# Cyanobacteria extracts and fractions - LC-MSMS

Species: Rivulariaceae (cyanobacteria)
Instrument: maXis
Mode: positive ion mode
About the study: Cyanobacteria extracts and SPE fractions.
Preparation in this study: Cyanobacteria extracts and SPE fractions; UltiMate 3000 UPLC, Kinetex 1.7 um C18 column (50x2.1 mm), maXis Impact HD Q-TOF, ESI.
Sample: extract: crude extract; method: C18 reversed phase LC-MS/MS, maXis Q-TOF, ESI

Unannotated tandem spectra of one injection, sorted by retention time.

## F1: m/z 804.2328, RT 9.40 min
<x>497.305 545.305 546.310 801.552 802.555</x>
<RelativeIntensity>94 129 53 999 561</RelativeIntensity>

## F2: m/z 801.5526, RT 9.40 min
<x>91.028 149.022 167.035 221.067 225.025 239.080 299.050 313.266 339.280 355.063 356.062 357.059 359.021 360.022 373.098 374.091 405.123 467.096 494.190 497.306 498.312 526.216 545.309 546.310 798.587 799.543 799.632 801.551</x>
<RelativeIntensity>9 11 14 10 10 21 25 14 13 37 10 10 17 8 19 8 16 8 10 99 27 28 140 33 10 17 9 999</RelativeIntensity>

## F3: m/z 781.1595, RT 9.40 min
<x>149.024 223.047 225.032 257.113 271.132 284.997 299.048 300.050 301.052 313.263 341.014 355.062 356.064 357.059 358.060 359.018 360.023 361.018 372.093 373.094 431.084 611.398 777.562 777.622 778.551 778.616 779.497 779.542</x>
<RelativeIntensity>204 326 186 257 316 323 501 175 263 838 165 999 676 873 172 346 369 215 208 224 175 202 313 184 163 234 163 161</RelativeIntensity>

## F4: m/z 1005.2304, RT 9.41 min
<x>223.049 224.051 225.040 285.001 299.051 300.051 355.062 356.062 357.060 358.061 359.025 371.093 372.095 373.089 429.084 430.083 431.082 626.229 658.261 695.224 696.230 697.225 727.248 728.250 729.250 730.249 1003.215 1005.231</x>
<RelativeIntensity>21 13 9 10 30 10 74 46 50 11 14 31 15 12 26 18 21 13 13 18 17 10 194 129 49 16 15 999</RelativeIntensity>

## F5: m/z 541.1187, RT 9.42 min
<x>149.022 150.024 167.034 281.038 282.041 282.267 283.037 283.270 299.051 300.052 301.048 302.049 346.964 417.029 541.119</x>
<RelativeIntensity>12 5 5 9 6 5 11 5 15 14 23 10 7 7 999</RelativeIntensity>

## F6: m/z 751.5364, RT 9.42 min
<x>239.224 243.069 262.240 313.262 495.289 496.293 497.306 498.310 499.310 751.536</x>
<RelativeIntensity>7 7 7 16 63 18 143 37 7 999</RelativeIntensity>

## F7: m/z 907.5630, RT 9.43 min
<x>253.120 535.232 579.223 580.226 581.230 611.250 628.246 629.260 630.263 631.267 907.562</x>
<RelativeIntensity>41 84 587 231 44 73 106 999 400 80 79</RelativeIntensity>

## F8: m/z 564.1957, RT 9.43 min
<x>95.057 107.060 109.075 121.076 123.093 135.094 149.110 219.194 237.207 239.223 257.235 262.240 263.241 274.241 280.251 282.268 285.230 299.293 309.315 310.301 311.248 312.251 313.263 314.267 327.326 549.486 550.485 561.392</x>
<RelativeIntensity>78 53 66 121 77 63 86 45 51 62 64 198 42 46 54 224 64 41 45 197 734 72 999 109 50 416 51 52</RelativeIntensity>

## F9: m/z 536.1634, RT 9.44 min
<x>147.043 149.023 167.035 223.048 225.027 239.080 262.240 263.244 281.039 281.283 282.039 282.267 283.032 283.269 299.050 299.291 300.051 301.049 326.956 341.009 344.967 345.970 359.018 415.032 416.029 507.275 533.486 534.502</x>
<RelativeIntensity>125 272 273 56 122 93 249 56 435 58 88 295 54 55 999 54 278 152 81 56 197 64 125 190 91 57 146 312</RelativeIntensity>

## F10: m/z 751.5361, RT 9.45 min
<x>239.223 311.247 313.264 495.291 496.295 497.305 498.308 499.309 523.322 751.536</x>
<RelativeIntensity>8 10 21 77 20 154 46 8 9 999</RelativeIntensity>

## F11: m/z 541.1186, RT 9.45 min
<x>149.023 282.268 283.038 283.271 299.050 300.051 301.049 302.049 346.964 541.118</x>
<RelativeIntensity>6 7 6 7 11 11 18 6 6 999</RelativeIntensity>

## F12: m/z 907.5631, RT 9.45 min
<x>535.232 579.223 580.226 581.229 611.249 628.245 629.260 630.263 631.266 907.562</x>
<RelativeIntensity>120 895 333 73 89 136 999 426 86 99</RelativeIntensity>
